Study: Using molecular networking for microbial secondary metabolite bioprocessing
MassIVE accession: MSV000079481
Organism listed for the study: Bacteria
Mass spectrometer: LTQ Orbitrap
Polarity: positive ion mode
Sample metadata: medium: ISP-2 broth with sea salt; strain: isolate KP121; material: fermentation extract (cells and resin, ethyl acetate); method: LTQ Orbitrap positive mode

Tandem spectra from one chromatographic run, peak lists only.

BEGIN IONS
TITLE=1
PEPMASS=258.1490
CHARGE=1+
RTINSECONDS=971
240.138 51
228.138 19
198.127 100
END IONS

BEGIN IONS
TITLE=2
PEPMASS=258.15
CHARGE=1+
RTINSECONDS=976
240.138 51
228.138 21
198.127 100
END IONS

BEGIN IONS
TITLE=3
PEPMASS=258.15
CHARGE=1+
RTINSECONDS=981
240.138 50
228.138 21
198.127 100
105.070 4
END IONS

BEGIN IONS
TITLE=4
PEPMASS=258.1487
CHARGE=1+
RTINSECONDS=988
240.138 49
228.138 19
198.127 100
105.070 4
END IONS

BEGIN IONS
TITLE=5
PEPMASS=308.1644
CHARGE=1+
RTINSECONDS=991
189.110 11
188.107 100
121.065 18
END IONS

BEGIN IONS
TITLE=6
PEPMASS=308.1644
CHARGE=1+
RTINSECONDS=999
290.153 13
204.088 7
189.110 11
188.107 100
121.065 17
END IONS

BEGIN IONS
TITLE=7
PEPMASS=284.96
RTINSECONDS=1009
222.968 100
204.089 7
186.992 27
163.123 34
160.976 14
125.000 12
END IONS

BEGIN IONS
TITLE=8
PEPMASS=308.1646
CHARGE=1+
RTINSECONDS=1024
290.153 5
280.169 5
273.818 10
216.102 4
215.126 13
214.122 100
204.102 8
204.090 7
188.107 21
161.096 4
105.070 10
END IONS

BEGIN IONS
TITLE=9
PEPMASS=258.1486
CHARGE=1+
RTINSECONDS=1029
216.138 100
138.091 7
121.065 12
END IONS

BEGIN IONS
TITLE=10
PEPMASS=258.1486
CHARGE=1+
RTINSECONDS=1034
216.138 100
138.091 7
121.065 13
END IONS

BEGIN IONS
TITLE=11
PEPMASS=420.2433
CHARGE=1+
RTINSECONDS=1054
420.243 13
329.188 8
328.181 18
317.185 20
316.181 100
315.174 7
314.165 5
278.190 7
273.819 9
238.134 11
226.129 6
225.126 53
224.118 13
212.119 8
211.111 10
204.092 6
END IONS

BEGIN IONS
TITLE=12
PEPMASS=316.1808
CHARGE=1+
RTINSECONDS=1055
314.165 5
284.078 4
273.818 22
226.129 13
225.126 100
224.118 11
213.122 4
212.118 45
211.111 23
204.093 17
204.008 4
END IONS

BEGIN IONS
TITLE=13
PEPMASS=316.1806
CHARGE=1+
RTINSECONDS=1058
273.818 11
226.129 11
225.126 100
224.118 12
213.121 5
212.118 43
211.110 22
204.095 7
105.070 4
END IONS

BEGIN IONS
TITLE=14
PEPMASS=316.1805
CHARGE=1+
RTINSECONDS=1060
226.129 14
225.126 100
224.118 12
213.121 6
212.118 45
211.110 22
204.094 5
END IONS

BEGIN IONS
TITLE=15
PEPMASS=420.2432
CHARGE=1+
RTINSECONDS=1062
420.243 5
329.188 11
328.180 18
317.184 19
316.180 100
315.173 7
314.165 6
278.190 8
238.134 13
226.129 6
225.126 57
224.118 16
212.119 9
211.110 11
END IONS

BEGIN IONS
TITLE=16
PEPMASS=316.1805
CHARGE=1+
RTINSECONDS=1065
273.818 7
226.129 13
225.126 100
224.118 13
213.121 5
212.118 46
211.110 22
204.093 6
105.070 4
END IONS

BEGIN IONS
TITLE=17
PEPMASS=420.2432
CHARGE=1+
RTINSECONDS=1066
420.243 95
329.188 10
328.181 16
317.184 23
316.181 100
315.173 7
314.165 5
278.190 8
238.134 11
226.130 9
225.126 53
224.118 14
212.119 7
211.111 9
END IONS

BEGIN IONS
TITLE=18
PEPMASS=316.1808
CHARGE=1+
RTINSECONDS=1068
273.818 11
226.130 14
225.126 100
224.118 10
213.122 6
212.118 44
211.111 21
204.092 9
END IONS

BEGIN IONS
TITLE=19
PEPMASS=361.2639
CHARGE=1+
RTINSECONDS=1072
306.204 6
305.201 28
279.193 10
278.190 58
258.204 15
257.201 100
255.185 8
215.150 9
214.146 69
204.088 6
174.128 5
166.146 7
124.099 6
123.092 4
105.070 12
END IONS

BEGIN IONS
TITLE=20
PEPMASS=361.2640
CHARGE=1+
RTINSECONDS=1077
306.204 6
305.201 29
279.193 11
278.190 58
273.818 5
258.204 15
257.201 100
255.185 8
215.149 8
214.146 71
166.146 6
124.099 5
105.070 12
END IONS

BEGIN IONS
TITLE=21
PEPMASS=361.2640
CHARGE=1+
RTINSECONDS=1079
361.263 76
306.204 6
305.201 28
279.193 12
278.190 60
273.818 6
258.204 17
257.201 100
255.185 7
215.150 10
214.146 70
204.088 5
166.146 7
124.100 5
105.070 11
END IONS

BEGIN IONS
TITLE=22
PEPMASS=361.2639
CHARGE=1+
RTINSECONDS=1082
306.204 6
305.200 27
279.193 12
278.190 56
258.204 15
257.201 100
255.185 7
215.149 9
214.146 65
204.089 7
174.127 5
166.146 6
124.099 6
123.092 4
105.070 11
END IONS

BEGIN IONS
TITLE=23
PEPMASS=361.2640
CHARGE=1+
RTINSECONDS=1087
306.204 6
305.200 27
279.193 10
278.190 53
273.818 4
273.052 4
258.204 14
257.201 100
255.185 8
215.149 9
214.146 67
204.088 15
166.146 5
124.099 5
105.070 11
END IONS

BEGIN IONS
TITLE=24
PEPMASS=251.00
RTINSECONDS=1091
204.089 10
174.992 100
98.984 74
END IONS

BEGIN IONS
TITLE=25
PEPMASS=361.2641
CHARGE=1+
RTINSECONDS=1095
361.264 5
306.204 5
305.201 25
279.193 11
278.190 44
273.818 23
258.204 15
257.201 100
255.185 6
215.150 7
214.146 60
204.090 19
204.006 4
174.127 4
166.146 6
124.099 5
105.070 9
END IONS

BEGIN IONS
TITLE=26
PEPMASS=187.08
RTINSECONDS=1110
159.080 100
149.152 5
123.059 4
117.070 25
112.079 4
90.909 5
53.042 4
END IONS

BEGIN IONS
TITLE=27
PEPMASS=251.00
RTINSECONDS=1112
204.089 18
174.992 100
98.984 71
END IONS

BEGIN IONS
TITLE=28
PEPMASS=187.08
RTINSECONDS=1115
159.080 100
144.943 7
131.098 7
130.985 6
117.070 21
110.883 5
104.131 5
98.979 5
97.853 5
95.973 6
89.991 6
78.069 6
76.092 6
70.991 5
56.076 6
END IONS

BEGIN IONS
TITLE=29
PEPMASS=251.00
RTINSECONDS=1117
204.176 5
204.091 23
204.007 4
174.992 100
98.984 84
END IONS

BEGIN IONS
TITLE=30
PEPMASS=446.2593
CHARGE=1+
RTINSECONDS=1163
446.259 21
405.232 8
355.205 12
354.196 9
343.200 11
342.196 70
341.189 100
340.181 40
329.201 26
326.165 8
301.171 10
300.163 15
299.154 8
284.079 7
273.819 43
251.142 22
250.134 11
239.154 11
238.146 6
237.126 24
236.118 15
222.103 10
214.147 10
213.139 23
209.108 14
204.090 38
204.006 9
196.099 6
END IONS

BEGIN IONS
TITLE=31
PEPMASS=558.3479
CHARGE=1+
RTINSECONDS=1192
515.326 4
514.322 11
500.306 5
488.307 5
487.294 8
486.290 22
400.214 7
397.247 18
396.243 71
369.230 30
368.225 100
367.217 11
273.818 9
263.154 13
204.088 7
END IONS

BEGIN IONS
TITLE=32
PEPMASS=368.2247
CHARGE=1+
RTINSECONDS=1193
273.819 11
264.156 11
263.154 100
204.089 9
173.107 14
END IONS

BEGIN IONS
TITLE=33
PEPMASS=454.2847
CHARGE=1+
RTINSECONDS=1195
448.245 6
410.259 9
400.214 6
382.228 15
370.237 7
369.230 34
368.225 100
367.218 18
355.217 13
350.222 9
329.323 6
284.078 9
273.819 38
266.128 5
264.105 6
263.154 26
204.089 32
204.004 7
201.089 4
END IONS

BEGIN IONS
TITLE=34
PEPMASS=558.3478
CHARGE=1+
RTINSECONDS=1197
515.326 4
514.321 12
500.307 5
487.293 9
486.290 21
400.215 6
397.247 18
396.243 77
369.229 28
368.225 100
367.217 10
263.154 14
204.089 11
END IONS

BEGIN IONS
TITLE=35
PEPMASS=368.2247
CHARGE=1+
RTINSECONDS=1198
273.818 20
264.156 8
263.154 100
204.091 15
173.107 11
END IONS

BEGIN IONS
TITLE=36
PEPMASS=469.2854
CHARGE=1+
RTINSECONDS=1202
469.286 6
448.227 4
369.228 7
368.223 35
367.217 100
366.226 10
365.222 48
355.217 17
273.819 24
264.157 10
263.154 59
204.092 18
END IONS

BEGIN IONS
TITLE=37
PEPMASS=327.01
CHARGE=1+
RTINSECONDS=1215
273.818 12
251.000 100
223.217 5
204.088 10
174.992 30
98.984 8
END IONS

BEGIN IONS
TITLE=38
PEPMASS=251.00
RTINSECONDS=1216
204.958 5
204.172 6
204.088 32
204.003 6
199.209 6
174.992 100
98.984 77
END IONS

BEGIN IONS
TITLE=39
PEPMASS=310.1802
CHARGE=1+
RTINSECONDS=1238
293.174 4
292.169 4
273.818 13
207.121 12
206.117 100
204.092 11
105.070 31
END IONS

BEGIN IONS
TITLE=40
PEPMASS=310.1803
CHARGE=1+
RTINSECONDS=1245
293.174 9
273.818 8
207.120 11
206.117 100
204.177 5
204.092 18
204.007 4
105.070 28
END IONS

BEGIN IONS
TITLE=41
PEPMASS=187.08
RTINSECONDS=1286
184.984 5
171.141 6
159.080 100
127.990 5
120.959 6
117.070 20
106.998 5
95.977 5
92.931 8
75.063 6
73.071 5
68.055 5
55.033 5
54.990 6
53.045 5
END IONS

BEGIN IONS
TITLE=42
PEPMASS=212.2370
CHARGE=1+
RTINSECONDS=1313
212.237 100
207.858 6
204.173 11
204.088 51
204.004 10
199.222 8
174.786 5
154.011 5
124.983 5
90.116 5
END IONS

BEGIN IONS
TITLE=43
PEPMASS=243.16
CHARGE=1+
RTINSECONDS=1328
243.157 18
200.143 100
105.070 4
END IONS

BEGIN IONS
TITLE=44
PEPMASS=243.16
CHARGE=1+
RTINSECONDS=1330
243.157 19
200.143 100
105.070 4
END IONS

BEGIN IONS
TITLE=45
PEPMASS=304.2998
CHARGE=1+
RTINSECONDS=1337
273.818 12
213.240 13
212.237 100
204.093 11
192.138 6
END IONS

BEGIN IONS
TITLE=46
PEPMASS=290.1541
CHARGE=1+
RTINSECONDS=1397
273.818 8
262.159 4
226.963 6
224.966 11
212.107 6
204.088 6
198.091 5
187.094 6
186.091 100
105.070 58
END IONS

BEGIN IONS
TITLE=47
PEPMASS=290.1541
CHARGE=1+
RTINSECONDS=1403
273.818 15
267.058 4
262.159 5
226.963 14
224.966 23
212.107 8
204.086 12
188.989 7
187.095 10
186.091 100
125.000 4
106.073 4
105.070 59
END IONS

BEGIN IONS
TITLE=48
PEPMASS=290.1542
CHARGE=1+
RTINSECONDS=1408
284.078 4
273.818 25
267.058 7
262.158 5
226.963 23
224.966 38
212.106 6
204.091 20
198.091 5
188.989 10
187.095 11
186.992 5
186.091 100
162.974 6
125.000 9
105.070 58
END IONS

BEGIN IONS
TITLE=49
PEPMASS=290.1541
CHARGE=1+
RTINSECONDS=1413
273.817 7
273.053 6
267.058 8
226.962 34
224.965 45
212.106 7
204.088 22
204.004 5
198.091 4
188.989 12
187.094 9
186.091 100
162.973 6
125.000 13
105.070 57
END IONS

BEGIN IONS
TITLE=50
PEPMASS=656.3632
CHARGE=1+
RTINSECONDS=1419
656.362 34
652.002 5
645.481 7
629.371 37
628.367 82
553.304 40
552.300 100
550.284 7
537.311 8
536.305 12
525.308 6
524.306 15
522.287 8
448.254 7
432.241 4
369.229 12
368.225 52
329.329 5
302.154 26
284.079 6
274.159 22
274.118 5
273.818 40
264.157 8
263.154 69
252.142 4
204.170 4
204.086 31
END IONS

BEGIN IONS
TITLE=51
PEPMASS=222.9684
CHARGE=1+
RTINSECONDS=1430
204.173 5
204.088 22
204.004 4
160.976 100
125.000 13
98.984 10
END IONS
